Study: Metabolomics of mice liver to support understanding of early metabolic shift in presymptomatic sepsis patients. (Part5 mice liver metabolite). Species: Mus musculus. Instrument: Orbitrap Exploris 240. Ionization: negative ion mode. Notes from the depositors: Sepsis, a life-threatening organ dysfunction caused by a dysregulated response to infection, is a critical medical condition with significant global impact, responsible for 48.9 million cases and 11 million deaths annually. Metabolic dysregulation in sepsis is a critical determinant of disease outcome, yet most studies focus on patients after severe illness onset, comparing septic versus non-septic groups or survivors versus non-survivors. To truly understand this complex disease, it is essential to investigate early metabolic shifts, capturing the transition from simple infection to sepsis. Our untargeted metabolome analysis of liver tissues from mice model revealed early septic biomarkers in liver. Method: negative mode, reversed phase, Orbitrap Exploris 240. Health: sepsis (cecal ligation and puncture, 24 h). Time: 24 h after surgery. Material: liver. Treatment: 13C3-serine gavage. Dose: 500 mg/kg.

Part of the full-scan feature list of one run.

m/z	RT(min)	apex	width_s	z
329.081	5.94	1.5e5	3	-
319.052	5.94	1.4e5	3	-
558.237	5.94	1.2e5	2	-
356.018	5.94	1.1e5	3	-
366.046	5.94	1.0e5	3	-
459.319	5.95	2.0e5	3	-
311.107	5.95	2.0e5	3	1
286.177	5.95	1.0e5	3	-
357.025	5.95	8.5e4	3	-
343.148	5.95	7.0e4	3	-
386.205	5.95	6.6e4	3	-
331.081	5.95	5.7e4	3	-
322.154	5.95	5.2e4	2	-
538.165	5.97	1.8e5	3	1
422.194	5.97	1.1e5	3	-
678.278	5.97	9.5e4	3	-
865.383	5.97	8.4e4	3	1
405.144	5.97	6.0e4	3	-
359.183	5.97	5.9e4	3	-
373.123	5.98	3.3e5	3	-
241.119	5.98	2.4e5	3	-
699.424	5.98	1.7e5	3	2
358.047	5.98	1.4e5	3	-
281.112	5.98	1.3e5	3	-
313.049	5.98	1.3e5	3	-
345.178	5.98	1.2e5	6	1
349.026	5.98	9.7e4	3	-
348.018	5.98	8.3e4	3	-
722.427	5.98	8.1e4	3	2
359.055	5.98	5.7e4	3	-
383.995	5.98	5.4e4	3	-
330.204	5.99	3.8e5	3	1
788.864	5.99	2.9e5	3	2
408.178	5.99	2.2e5	3	-
535.266	5.99	1.1e5	3	-
332.147	5.99	6.4e4	5	-
444.195	5.99	6.3e4	3	-
868.414	5.99	5.6e4	3	2
613.282	5.99	5.4e4	3	-
562.285	5.99	5.3e4	3	-
